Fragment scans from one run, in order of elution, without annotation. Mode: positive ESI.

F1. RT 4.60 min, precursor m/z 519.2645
above 60% of base peak: 288.1309 | 25-60%: 138.0953 382.1754 | 5-25%: 107.0523 120.0842 123.0475 136.0794 154.0903 179.0992 272.1360 519.2637 | below 5%: 79.0067 94.0681 134.0998 162.0956 401.2636 413.2176 469.6715

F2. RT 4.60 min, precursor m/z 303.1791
above 60% of base peak: 180.1069 | 25-60%: 124.0793 | 5-25%: 96.0834 120.0838 138.0956 153.0225 303.1782 | below 5%: 106.0683 121.0921 162.0970 193.0774 257.0532

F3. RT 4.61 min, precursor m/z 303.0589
above 60% of base peak: 180.1070 303.0583 | 25-60%: 124.0793 | 5-25%: 96.0834 120.0841 121.0921 138.0951 153.0221 | below 5%: 79.0563 106.0681 109.0680 110.0996 134.1000 136.1153 142.1842 203.0392 257.0503

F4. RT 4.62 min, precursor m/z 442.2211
above 60% of base peak: 147.0482 | 5-25%: 119.0528 309.1055 | below 5%: 91.0566 97.0311

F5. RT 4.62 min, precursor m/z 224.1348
above 60% of base peak: 93.0725 224.1343 | 25-60%: 165.0594 | 5-25%: 58.0670 59.0510 60.0827 73.0668 79.0564 91.0568 113.9668 119.0526 121.0682 159.9736 | below 5%: 53.0403 95.0519 105.0475 131.1105 155.9789

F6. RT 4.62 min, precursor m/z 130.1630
above 60% of base peak: 130.1628 | 25-60%: 88.1146 | 5-25%: 57.0717 74.0258 74.0985 87.0065 | below 5%: 56.0592 64.9195 71.9313 72.9392 74.1018 78.0004 84.0469 84.0829 85.0673 86.0988 89.9427 107.9533

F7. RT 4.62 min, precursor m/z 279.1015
above 60% of base peak: 149.0276 279.1010 | 25-60%: 201.0520 219.0631 | 5-25%: 173.0562 | below 5%: 57.0716 72.9768 97.0676 270.7240

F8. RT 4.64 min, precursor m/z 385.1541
above 60% of base peak: 180.1070 | 25-60%: 303.1787 | 5-25%: 124.0792 138.0953 | below 5%: 96.0835 120.0839 121.0919 136.1160 162.0957

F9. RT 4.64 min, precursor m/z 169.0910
above 60% of base peak: 109.0679 | 25-60%: 81.0722 123.0841 | 5-25%: 69.0354 79.0566 109.1041 111.0471 111.0840 123.1204 127.0795 169.0906 | below 5%: 89.0358 98.0998

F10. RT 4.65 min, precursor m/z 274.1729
above 60% of base peak: 113.0629 239.1343 257.1451 | 25-60%: 101.0626 111.0472 111.0835 151.1158 175.1168 193.1277 211.1389 221.1231 | 5-25%: 107.0887 109.0679 123.1202 147.1207 169.1269 203.1121 274.1736

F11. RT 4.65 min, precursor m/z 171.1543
above 60% of base peak: 72.0464 89.0734 171.1540 | 25-60%: 83.0878 | 5-25%: 55.0561 89.9425 93.0727 107.0885 107.9533 111.0836 113.0626 125.0996 130.9701 148.9810 | below 5%: 69.0719 71.9312 111.0472 157.1841

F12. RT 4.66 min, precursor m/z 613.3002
above 60% of base peak: 126.0256 462.2799 | 25-60%: 337.2624 480.2913 498.3043 | 5-25%: 105.0726 107.0885 119.0890 145.1053 157.1059 171.1218 185.1383 199.1535 208.0686 209.1387 227.1497 319.2510 516.3141

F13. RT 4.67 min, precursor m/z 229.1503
above 60% of base peak: 147.1210 229.1499 | 25-60%: 67.0562 81.0722 119.0889 165.1319 | 5-25%: 69.0720 79.0564 91.0568 97.0677 105.0728 107.0884 109.0681 109.1044 121.1047 123.1203 157.1057 175.1161

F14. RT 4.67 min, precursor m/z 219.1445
above 60% of base peak: 177.0960 219.1441 | 25-60%: 164.0881 | 5-25%: 107.0520 121.0681 131.0895 135.0480 135.0844 149.0642 149.1007 163.0801 191.1126 | below 5%: 93.0730 109.0680 123.0474 159.0851 173.9083 203.1483

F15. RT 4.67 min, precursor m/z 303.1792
above 60% of base peak: 180.1069 | 25-60%: 124.0794 | 5-25%: 120.0843 121.0920 137.0636 138.0950 303.1774 | below 5%: 82.9338 96.0831 193.1438

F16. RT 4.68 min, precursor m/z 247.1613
above 60% of base peak: 229.1497 | 25-60%: 81.0721 147.1209 | 5-25%: 67.0562 79.0565 91.0569 97.0675 105.0729 109.0679 109.1042 119.0890 121.1046 123.1203 157.1056 165.1323 175.1167 193.1276 211.1387

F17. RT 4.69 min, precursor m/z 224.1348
above 60% of base peak: 93.0725 224.1345 | 25-60%: 79.0564 165.0593 | 5-25%: 58.0670 60.0827 73.0669 91.0568 113.9669 119.0527 121.0681 126.0254 | below 5%: 95.0519 103.0573 131.1111 141.9621 159.9738 200.9781

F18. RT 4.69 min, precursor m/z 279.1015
above 60% of base peak: 149.0276 279.1010 | 25-60%: 201.0523 219.0630 | below 5%: 57.0717 97.0671 121.0319 124.0901 173.0563

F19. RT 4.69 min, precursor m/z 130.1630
above 60% of base peak: 130.1628 | 25-60%: 88.1146 | 5-25%: 57.0719 74.0257 74.0986 87.0064 | below 5%: 58.9130 71.9314 78.0010 84.0462 84.0833 85.0672 89.9429 113.9671

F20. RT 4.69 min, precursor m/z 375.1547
above 60% of base peak: 151.0434 | 25-60%: 81.0357 91.0570 119.0526 137.0637 205.0917 | 5-25%: 105.0364 109.0677 142.9860 147.0488 151.0549 151.0796 167.0749 178.0678 179.0754 196.0786 203.0765 312.9820

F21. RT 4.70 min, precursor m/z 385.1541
above 60% of base peak: 180.1070 | 25-60%: 303.1786 | 5-25%: 120.0843 124.0792 138.0954 | below 5%: 121.0918 134.1002 162.0957

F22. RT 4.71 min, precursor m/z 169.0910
above 60% of base peak: 109.0679 | 25-60%: 81.0723 111.0474 123.0839 | 5-25%: 67.0565 69.0355 79.0566 95.0880 109.1042 127.0795 141.1430 151.0437 169.0915 | below 5%: 85.0670 99.0825

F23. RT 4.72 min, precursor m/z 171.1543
above 60% of base peak: 72.0464 89.0734 171.1540 | 25-60%: 55.0560 83.0878 | 5-25%: 69.0720 71.9313 89.9423 93.0725 107.9535 111.0473 111.0837 125.0995 130.9704 148.9812 | below 5%: 56.0594 57.9821 107.0884

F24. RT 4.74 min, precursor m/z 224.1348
above 60% of base peak: 93.0725 224.1344 | 25-60%: 79.0565 121.0683 165.0592 | 5-25%: 58.0670 60.0827 73.0668 91.0568 113.9669 119.0527 159.9737 200.9786 | below 5%: 95.0519 103.0572 105.0478 141.9627 155.9794

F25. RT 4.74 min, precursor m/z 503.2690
above 60% of base peak: 272.1357 | 5-25%: 107.0522 138.0953 154.0906 254.1246 260.1356 366.1799 503.2684 | below 5%: 94.0679 120.0842 200.1127 212.1129 257.1122 397.2234

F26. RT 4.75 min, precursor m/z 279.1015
above 60% of base peak: 279.1011 | 25-60%: 149.0274 201.0522 219.0632 | 5-25%: 173.0564 | below 5%: 57.0717 59.0100 74.9653 171.0401 195.1308 205.0915

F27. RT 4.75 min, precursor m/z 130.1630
above 60% of base peak: 130.1628 | 25-60%: 88.1146 | 5-25%: 57.0717 74.0257 74.0985 84.0831 87.0065 | below 5%: 50.9812 72.9389 78.0010 84.0467 89.9426 113.9667

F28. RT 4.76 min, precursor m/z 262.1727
above 60% of base peak: 99.0832 127.0790 | 25-60%: 57.0354 113.0629 | 5-25%: 81.0720 99.0470 109.0679 111.0834 121.1048 167.1115 181.1277 185.1234 209.1228 227.1334 | below 5%: 71.0515 97.0770 107.0889 184.9185

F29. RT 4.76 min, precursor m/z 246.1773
above 60% of base peak: 109.0679 169.0907 | 25-60%: 81.0722 123.1205 135.0841 193.1282 211.1385 | 5-25%: 85.0672 107.0885 111.0472 123.0839 125.0996 147.1210 165.1318 175.1165 183.1432 229.1134 229.1496

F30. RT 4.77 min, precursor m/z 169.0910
above 60% of base peak: 81.0722 109.0680 | 25-60%: 123.0841 | 5-25%: 79.0564 111.0470 127.0789 169.0912 | below 5%: 67.0565 71.0847 83.0880 141.1423 151.0427

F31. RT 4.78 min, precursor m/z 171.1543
above 60% of base peak: 72.0464 89.0734 171.1539 | 25-60%: 55.0560 83.0877 | 5-25%: 69.0719 89.9424 93.0726 107.9533 111.0837 125.0996 130.9704 148.9813 153.0947 | below 5%: 58.0155 71.9314

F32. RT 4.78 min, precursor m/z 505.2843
above 60% of base peak: 107.0522 108.0839 168.1066 399.2386 505.2829 | 25-60%: 274.1512 | 5-25%: 79.0563 83.0880 150.0956 166.0909 167.0984 214.1286 233.1718 272.1356 273.1389 275.1829 293.1942 339.2144

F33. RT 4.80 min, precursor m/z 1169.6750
above 60% of base peak: 70.0672 | 25-60%: 86.0988 155.0858 284.1324 | 5-25%: 72.0829 84.0469 102.0579 127.0903 183.1187 197.1344 228.1403 254.1559 256.1360 397.2197 843.4665 | below 5%: 200.1450 211.1142 978.5413

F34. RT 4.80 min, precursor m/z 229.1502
above 60% of base peak: 67.0562 109.0679 109.1043 | 25-60%: 57.0354 81.0723 107.0884 123.1202 135.0842 173.1222 193.1279 229.1498 | 5-25%: 83.0879 85.0673 95.0883 123.0837 147.1213 169.0910 175.1163

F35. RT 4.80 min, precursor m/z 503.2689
above 60% of base peak: 272.1356 | 25-60%: 107.0522 138.0953 366.1798 | 5-25%: 154.0906 254.1245 260.1351 503.2681 | below 5%: 79.0564 94.0678 120.0842 136.0794 166.0910 179.0989 200.1129 212.1128 257.1116 397.2228

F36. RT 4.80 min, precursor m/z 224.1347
above 60% of base peak: 93.0725 224.1344 | 25-60%: 165.0594 | 5-25%: 58.0669 60.0827 79.0564 91.0567 113.9668 119.0526 121.0683 155.9792 | below 5%: 72.9393 95.0519 103.0569 105.0479 141.9624 159.9733 200.9783

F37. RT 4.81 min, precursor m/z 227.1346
above 60% of base peak: 123.0839 | 25-60%: 109.0678 121.1045 149.1006 169.0900 | 5-25%: 57.0353 81.0721 93.0725 97.0671 99.0831 105.0730 107.0884 113.0629 135.0844 163.1162 167.1118 191.1123 227.1323

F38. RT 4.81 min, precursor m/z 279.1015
above 60% of base peak: 149.0276 279.1012 | 25-60%: 201.0521 219.0633 | below 5%: 57.0717 173.0563 213.9871

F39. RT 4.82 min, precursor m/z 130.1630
above 60% of base peak: 130.1628 | 25-60%: 88.1146 | 5-25%: 57.0718 74.0257 74.0986 87.0063 | below 5%: 64.8954 71.9316 84.0830 85.0669 89.9423 101.9184

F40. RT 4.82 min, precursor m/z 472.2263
above 60% of base peak: 107.0522 | 25-60%: 366.1797 472.2250 | 5-25%: 79.0565 94.0680 147.0480 154.0910 186.0961 200.1125 258.1201 259.1255 260.1359 306.1566 364.1634 | below 5%: 123.0476 136.0796 172.0564 198.0967

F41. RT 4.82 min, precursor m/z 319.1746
above 60% of base peak: 148.0798 166.0909 | 25-60%: 194.0868 273.1671 | 5-25%: 106.0682 124.0791 132.0842 134.0638 135.0718 176.0758 301.1631 | below 5%: 136.0797 149.0870 256.1039 283.1545 291.1782 302.1102 319.1732

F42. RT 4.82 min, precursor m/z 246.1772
above 60% of base peak: 109.0679 169.0907 | 25-60%: 81.0722 107.0885 123.1203 135.0843 193.1277 211.1386 | 5-25%: 85.0673 111.0475 123.0839 125.0995 147.1208 165.1324 175.1171 183.1432 229.1141 229.1501

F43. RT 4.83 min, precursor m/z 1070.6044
above 60% of base peak: 70.0671 | 25-60%: 127.0903 155.0860 284.1318 | 5-25%: 72.0829 84.0469 86.0990 102.0579 141.1060 186.1292 187.0775 197.1342 256.1360 369.2228 397.2190 857.4828 | below 5%: 185.1694 496.2948

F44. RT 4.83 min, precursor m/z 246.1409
above 60% of base peak: 109.0679 169.0907 | 25-60%: 81.0722 123.1204 135.0841 193.1279 | 5-25%: 85.0671 107.0886 111.0472 123.0840 147.1208 165.1322 175.1163 183.1433 187.1016 211.1384 229.1138 229.1493

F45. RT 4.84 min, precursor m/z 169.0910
above 60% of base peak: 81.0721 109.0679 | 25-60%: 123.0839 | 5-25%: 53.0404 57.0426 79.0565 96.9089 98.0985 111.0471 127.0791 141.1423 169.0914

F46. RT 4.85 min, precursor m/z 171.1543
above 60% of base peak: 72.0464 89.0734 171.1540 | 25-60%: 55.0561 83.0878 | 5-25%: 89.9424 93.0727 107.0888 107.9534 111.0837 125.1000 130.9701 148.9812 153.0946 | below 5%: 72.9392 94.0642

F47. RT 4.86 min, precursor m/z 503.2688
above 60% of base peak: 272.1355 | 25-60%: 107.0522 138.0953 366.1800 | 5-25%: 154.0904 200.1124 254.1250 260.1354 503.2676 | below 5%: 79.0565 94.0677 136.0797 166.0906 212.1124 257.1116 397.2227

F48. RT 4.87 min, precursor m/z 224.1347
above 60% of base peak: 93.0725 224.1344 | 25-60%: 165.0593 | 5-25%: 58.0670 60.0826 79.0564 91.0569 113.9672 119.0525 121.0682 | below 5%: 53.0403 77.0407 95.0518 97.9716 105.0476 155.9799 159.9737 200.9781

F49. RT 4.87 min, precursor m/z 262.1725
above 60% of base peak: 227.1340 | 25-60%: 111.0474 163.1165 181.1275 191.1121 209.1234 | 5-25%: 55.0196 67.0562 79.0564 81.0721 83.0514 93.0725 99.0831 109.1044 111.0836 127.0788 135.1205 153.1315

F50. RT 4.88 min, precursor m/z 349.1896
above 60% of base peak: 142.0904 219.1225 | 25-60%: 71.0512 149.0785 331.1779 | 5-25%: 57.0717 72.0465 78.0395 81.0720 99.0578 100.0787 102.0405 113.0621 114.0407 131.0672 132.0514 159.0627 261.1354

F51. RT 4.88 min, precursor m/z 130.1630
above 60% of base peak: 130.1627 | 25-60%: 88.1146 | 5-25%: 57.0717 74.0257 74.0985 84.0832 87.0066 | below 5%: 84.0467 85.0670 91.9887 113.9669

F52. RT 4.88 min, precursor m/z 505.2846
above 60% of base peak: 107.0522 168.1067 399.2387 | 25-60%: 108.0838 150.0956 274.1512 293.1943 505.2837 | 5-25%: 83.0879 126.0949 180.1073 214.1285 233.1714 272.1353 275.1827 | below 5%: 166.0914 167.0993 339.2155

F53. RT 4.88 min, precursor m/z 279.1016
above 60% of base peak: 279.1011 | 25-60%: 149.0277 201.0520 219.0631 | below 5%: 57.0718 71.0653 173.0564 210.9233

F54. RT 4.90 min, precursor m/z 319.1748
above 60% of base peak: 148.0799 166.0909 | 25-60%: 194.0867 | 5-25%: 106.0682 124.0794 134.0637 176.0760 273.1670 301.1628 319.1738 | below 5%: 51.9081 79.0566 108.0834 132.0839 135.0716 150.0953 291.1759 315.7056

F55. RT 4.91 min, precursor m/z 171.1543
above 60% of base peak: 72.0465 89.0735 171.1541 | 25-60%: 83.0878 | 5-25%: 55.0560 89.9423 107.9534 111.0835 125.1000 130.9700 148.9808 | below 5%: 69.0721 71.9312 84.0357 93.0727 107.0886 149.1907 153.0950

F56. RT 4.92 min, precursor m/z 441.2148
above 60% of base peak: 145.0326 177.0597 | 25-60%: 265.1619 | 5-25%: 89.0410 117.0366 149.0642 | below 5%: 188.1379 241.8108 248.1363 303.2784 316.6696 357.4275 441.2141

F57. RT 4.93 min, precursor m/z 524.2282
above 60% of base peak: 105.0365 267.0935 | 5-25%: 69.0355 79.0565 85.0307 91.0567 97.0312 123.0478 127.0433 145.0531 249.0813 | below 5%: 53.0407 70.0855 75.0239 99.0472 115.0423 142.1077 354.6603

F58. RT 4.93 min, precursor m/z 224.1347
above 60% of base peak: 93.0726 224.1344 | 25-60%: 121.0684 165.0594 | 5-25%: 58.0670 60.0827 79.0565 91.0568 113.9670 119.0527 | below 5%: 72.9391 95.0517 103.0571 141.9625 155.9791 159.9735 177.9609 200.9779

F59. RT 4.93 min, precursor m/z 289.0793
above 60% of base peak: 153.0227 163.0436 289.0787 | 5-25%: 117.0369 123.0476 135.0477 145.0322 | below 5%: 52.9463 67.0197 68.9991 89.0409 107.0520 116.9170 139.0432 161.0637 171.0331 179.0382 196.2411

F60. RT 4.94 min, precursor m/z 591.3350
above 60% of base peak: 343.1746 | 25-60%: 591.3339 | 5-25%: 136.0796 164.0753 211.1291 225.1446 | below 5%: 180.1071 269.1351 283.1514 466.2462 467.2541

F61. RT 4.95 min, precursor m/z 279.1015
above 60% of base peak: 149.0276 279.1010 | 25-60%: 201.0521 219.0630 | 5-25%: 173.0565 | below 5%: 57.0717 97.0676 98.9568 121.0315

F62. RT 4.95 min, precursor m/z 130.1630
above 60% of base peak: 130.1628 | 25-60%: 88.1146 | 5-25%: 57.0717 74.0257 74.0986 78.0009 87.0065 | below 5%: 70.0671 84.0467 84.0832 86.0989 89.9422 113.9669

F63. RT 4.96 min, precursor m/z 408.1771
above 60% of base peak: 105.0365 | 25-60%: 107.0522 267.0937 | 5-25%: 69.0355 127.0427 | below 5%: 95.0517 231.0720 249.0837

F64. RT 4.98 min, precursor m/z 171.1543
above 60% of base peak: 72.0464 89.0734 171.1539 | 25-60%: 83.0878 | 5-25%: 55.0561 69.0718 89.9422 107.0886 111.0836 125.0998 148.9809 | below 5%: 71.9313 93.0726 97.0567 107.9533 130.9698

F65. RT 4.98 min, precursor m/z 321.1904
above 60% of base peak: 108.0839 150.0954 168.1067 | 25-60%: 55.0560 83.0879 126.0950 136.0797 178.0912 196.1038 275.1829 303.1785 | 5-25%: 97.0673 113.0628 123.0476 138.0971 290.9018 293.1935 321.1900

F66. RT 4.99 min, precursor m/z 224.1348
above 60% of base peak: 93.0725 224.1344 | 25-60%: 121.0683 165.0593 | 5-25%: 58.0670 60.0827 79.0564 91.0568 113.9670 119.0525 159.9737 | below 5%: 53.0404 95.0518 97.9718 105.0477 141.9625 155.9793 200.9780

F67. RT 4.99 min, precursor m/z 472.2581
above 60% of base peak: 180.1069 | 5-25%: 108.0475 124.0792 138.0952 303.1786 347.1690 472.2557 | below 5%: 120.0841 168.0696 195.1531

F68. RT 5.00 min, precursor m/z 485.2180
above 60% of base peak: 243.0943 378.1635 | 5-25%: 172.0916 216.0824 244.1023 257.1112 379.1698 | below 5%: 71.9751 98.8893 186.1083 200.0880

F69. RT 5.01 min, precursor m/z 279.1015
above 60% of base peak: 149.0275 279.1011 | 25-60%: 201.0521 219.0631 | below 5%: 101.0624 121.0321 173.0566 225.8360 248.0693

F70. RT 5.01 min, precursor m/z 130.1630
above 60% of base peak: 130.1628 | 25-60%: 88.1146 | 5-25%: 57.0718 74.0258 74.0985 87.0066 | below 5%: 72.0957 78.0007 84.0470 85.0669 86.0986 112.0786

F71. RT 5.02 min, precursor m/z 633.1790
above 60% of base peak: 207.0344 225.0453 | 25-60%: 107.0518 165.0226 179.0389 327.0944 | 5-25%: 137.0270 177.0231 191.0391 209.0507 267.0719 269.0875 297.0851 301.0774 312.2821 315.0942 343.0895 345.1059

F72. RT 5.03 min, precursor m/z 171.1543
above 60% of base peak: 72.0464 89.0734 171.1539 | 25-60%: 83.0878 | 5-25%: 55.0560 89.9423 111.0836 125.0996 130.9701 148.9809 | below 5%: 51.0289 67.0562 81.9583 93.0723 100.1144 107.0887 107.9534 153.0950

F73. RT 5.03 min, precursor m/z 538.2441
above 60% of base peak: 105.0364 267.0936 | 25-60%: 71.0511 85.0308 | 5-25%: 57.0353 83.0514 91.0568 97.0310 111.0472 123.0476 127.0426 129.0582 147.0692 249.0825 | below 5%: 69.0355 99.0469 145.0534 164.0969

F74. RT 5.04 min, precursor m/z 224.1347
above 60% of base peak: 93.0725 224.1343 | 25-60%: 165.0593 | 5-25%: 58.0669 60.0827 79.0564 91.0567 95.0518 113.9669 119.0525 121.0682 141.9628 | below 5%: 77.0408 103.0572 105.0478 155.9787 159.9733 200.9782

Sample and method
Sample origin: Mus musculus
Mass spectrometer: Q Exactive
Study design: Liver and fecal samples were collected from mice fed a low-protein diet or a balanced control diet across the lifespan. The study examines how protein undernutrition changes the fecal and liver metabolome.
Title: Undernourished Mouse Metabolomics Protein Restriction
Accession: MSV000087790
